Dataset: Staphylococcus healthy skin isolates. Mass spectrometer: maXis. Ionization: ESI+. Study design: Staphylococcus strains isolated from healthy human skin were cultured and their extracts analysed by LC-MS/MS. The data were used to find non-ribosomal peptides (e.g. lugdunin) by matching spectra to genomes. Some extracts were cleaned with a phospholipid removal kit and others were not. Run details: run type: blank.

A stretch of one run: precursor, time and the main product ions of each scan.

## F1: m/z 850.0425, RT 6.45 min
[
1) 201.9648 : 12
2) 213.1111 : 14
3) 227.9107 : 17
4) 340.8997 : 21
5) 411.9373 : 14
6) 456.1288 : 21
7) 547.9368 : 12
8) 561.9818 : 19
9) 563.9521 : 17
10) 569.2172 : 14
11) 644.0171 : 15
12) 655.9622 : 22
13) 675.9971 : 46
14) 807.9208 : 17
15) 808.0157 : 100
16) 808.9733 : 19
17) 809.0133 : 16
18) 850.0410 : 42
]

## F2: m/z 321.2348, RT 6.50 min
[
1) 169.1641 : 5
2) 238.8486 : 6
3) 284.2615 : 7
4) 285.1927 : 3
5) 285.9879 : 2
6) 299.0414 : 6
7) 302.0161 : 7
8) 319.2247 : 15
9) 321.2359 : 100
]

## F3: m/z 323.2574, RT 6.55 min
[
1) 143.0962 : 39
2) 202.8736 : 16
3) 265.2056 : 26
4) 265.2551 : 47
5) 266.1845 : 13
6) 303.1412 : 10
7) 321.1943 : 15
8) 321.2310 : 100
]

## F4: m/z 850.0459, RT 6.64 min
[
1) 227.9218 : 14
2) 331.9656 : 13
3) 337.8993 : 13
4) 348.9681 : 9
5) 417.8322 : 10
6) 431.1087 : 10
7) 451.9442 : 11
8) 499.2122 : 12
9) 543.9991 : 9
10) 544.9200 : 9
11) 594.1441 : 11
12) 640.2123 : 9
13) 675.9669 : 33
14) 774.7025 : 12
15) 807.8271 : 11
16) 808.0115 : 100
17) 808.9443 : 11
18) 809.0219 : 14
]

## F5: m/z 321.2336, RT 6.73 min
[
1) 113.1123 : 64
2) 259.1370 : 96
3) 284.9007 : 100
]

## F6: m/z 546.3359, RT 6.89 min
[
1) 183.0849 : 5
2) 253.1277 : 6
3) 262.9944 : 5
4) 263.0471 : 33
5) 264.0532 : 5
6) 319.1081 : 24
7) 320.1048 : 6
8) 321.9169 : 5
9) 369.2140 : 4
10) 375.1239 : 9
11) 375.1696 : 71
12) 376.1736 : 21
13) 431.2420 : 35
14) 432.2361 : 19
15) 486.9852 : 6
16) 487.2943 : 100
17) 488.3130 : 18
18) 505.2889 : 4
]

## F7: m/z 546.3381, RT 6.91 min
[
1) 219.0899 : 9
2) 263.0494 : 50
3) 264.0498 : 18
4) 319.1131 : 54
5) 375.0516 : 7
6) 375.1043 : 7
7) 375.1705 : 84
8) 376.1812 : 28
9) 431.2320 : 29
10) 432.2391 : 10
11) 487.1714 : 7
12) 487.2112 : 13
13) 487.2982 : 100
14) 488.2319 : 9
15) 488.2997 : 38
16) 489.3096 : 10
17) 490.2465 : 7
18) 509.2834 : 7
]

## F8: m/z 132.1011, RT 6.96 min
[
1) 86.0916 : 34
2) 121.9465 : 17
3) 121.9641 : 50
4) 123.9471 : 9
5) 132.0999 : 100
]

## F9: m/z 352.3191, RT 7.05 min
[
1) 123.0843 : 42
2) 151.1446 : 35
3) 181.1201 : 58
4) 240.0754 : 57
5) 293.0710 : 37
6) 307.3116 : 55
7) 329.3028 : 31
8) 330.3033 : 33
9) 331.3134 : 100
10) 333.1723 : 50
11) 335.2906 : 48
12) 336.2969 : 39
]

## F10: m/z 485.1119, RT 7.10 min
[
1) 84.0707 : 41
2) 170.1184 : 100
3) 248.7932 : 59
4) 300.0293 : 52
5) 375.1717 : 82
6) 400.2024 : 41
7) 429.0297 : 82
8) 441.2771 : 98
9) 450.4007 : 66
10) 464.0907 : 84
11) 483.0495 : 77
]

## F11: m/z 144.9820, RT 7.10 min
[
1) 103.9552 : 12
2) 121.9664 : 100
3) 123.9662 : 4
4) 131.9667 : 6
5) 132.8208 : 2
6) 144.9854 : 62
]

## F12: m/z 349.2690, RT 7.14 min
[
1) 191.0165 : 15
2) 223.0559 : 17
3) 223.0994 : 12
4) 293.1483 : 19
5) 313.2686 : 11
6) 315.1681 : 9
7) 333.2894 : 3
8) 347.1836 : 7
9) 349.2690 : 100
]

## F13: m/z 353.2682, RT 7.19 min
[
1) 85.1042 : 16
2) 109.0977 : 13
3) 164.9265 : 13
4) 189.1671 : 14
5) 195.1687 : 14
6) 211.1511 : 26
7) 226.2071 : 15
8) 241.0983 : 19
9) 291.1252 : 19
10) 313.2851 : 12
11) 314.3096 : 22
12) 331.3069 : 33
13) 332.3235 : 13
14) 335.2782 : 25
15) 335.2990 : 32
16) 336.2946 : 25
17) 337.3626 : 19
18) 353.2708 : 100
]

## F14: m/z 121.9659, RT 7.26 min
[
1) 113.9615 : 21
2) 121.9651 : 100
]

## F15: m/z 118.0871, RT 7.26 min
[
1) 101.0567 : 16
2) 118.0849 : 100
]

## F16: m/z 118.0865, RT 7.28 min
[
1) 100.0775 : 19
2) 118.0856 : 100
]

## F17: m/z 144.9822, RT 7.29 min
[
1) 103.9517 : 11
2) 118.0631 : 3
3) 120.9789 : 2
4) 121.9392 : 6
5) 121.9661 : 94
6) 123.9672 : 5
7) 131.9632 : 7
8) 132.9693 : 2
9) 144.9807 : 100
]

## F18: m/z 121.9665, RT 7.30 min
[
1) 103.9503 : 11
2) 112.9673 : 8
3) 121.9669 : 100
]

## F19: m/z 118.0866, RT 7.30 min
[
1) 79.1008 : 5
2) 118.0881 : 100
]

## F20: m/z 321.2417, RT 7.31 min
[
1) 321.1605 : 28
2) 321.2380 : 100
3) 321.4185 : 12
]

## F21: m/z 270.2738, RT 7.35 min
[
1) 80.9454 : 70
2) 102.1001 : 100
3) 125.1281 : 44
4) 158.1552 : 88
5) 228.2268 : 56
6) 229.2479 : 100
7) 247.2204 : 75
8) 254.1473 : 97
]

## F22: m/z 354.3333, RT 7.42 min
[
1) 77.0020 : 23
2) 97.0983 : 21
3) 126.1328 : 20
4) 147.0884 : 23
5) 182.1543 : 20
6) 211.1738 : 22
7) 226.2218 : 24
8) 226.9538 : 29
9) 228.1923 : 25
10) 259.2464 : 28
11) 313.2903 : 34
12) 319.2288 : 24
13) 319.2972 : 100
14) 331.2405 : 21
15) 331.2979 : 83
16) 336.3284 : 89
17) 337.3144 : 52
18) 350.3181 : 24
]

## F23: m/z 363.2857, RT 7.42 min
[
1) 213.0808 : 12
2) 279.1381 : 10
3) 363.2845 : 100
]

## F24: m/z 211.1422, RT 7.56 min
[
1) 80.9495 : 70
2) 114.0735 : 100
3) 194.0959 : 93
4) 195.1384 : 62
5) 209.2202 : 34
]

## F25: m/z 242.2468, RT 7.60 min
[
1) 95.0892 : 97
2) 112.0269 : 100
3) 119.0736 : 69
4) 122.1097 : 61
5) 133.9639 : 97
6) 224.2350 : 20
]

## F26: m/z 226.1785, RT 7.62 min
[
1) 91.0516 : 6
2) 95.0899 : 13
3) 107.0855 : 22
4) 131.0840 : 7
5) 139.0741 : 8
6) 147.1159 : 8
7) 161.9632 : 9
8) 163.1478 : 8
9) 173.1295 : 12
10) 174.1424 : 6
11) 180.1616 : 10
12) 183.9488 : 8
13) 191.1418 : 14
14) 199.1967 : 9
15) 208.1643 : 12
16) 209.1499 : 11
17) 210.1899 : 7
18) 226.1768 : 100
]

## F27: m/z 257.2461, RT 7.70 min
[
1) 95.0762 : 56
2) 117.0865 : 100
3) 131.1100 : 56
4) 139.1142 : 81
5) 187.0304 : 21
6) 197.0779 : 40
7) 198.0207 : 63
8) 198.1327 : 97
9) 223.1807 : 67
10) 239.2279 : 56
]

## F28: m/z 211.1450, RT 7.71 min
[
1) 86.0946 : 11
2) 112.0196 : 11
3) 171.0888 : 7
4) 185.0513 : 14
5) 209.1261 : 11
6) 211.1481 : 100
]

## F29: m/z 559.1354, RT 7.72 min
[
1) 99.0792 : 15
2) 200.8560 : 6
3) 223.0476 : 19
4) 223.0782 : 16
5) 223.1847 : 10
6) 283.0201 : 8
7) 285.0093 : 9
8) 292.0751 : 9
9) 297.0544 : 11
10) 301.0609 : 17
11) 338.7900 : 10
12) 358.0784 : 10
13) 372.0922 : 12
14) 376.0445 : 13
15) 521.1642 : 13
16) 521.8560 : 7
17) 539.3025 : 8
18) 559.1315 : 100
]

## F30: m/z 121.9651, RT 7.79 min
[
1) 103.9501 : 11
2) 121.9642 : 100
]
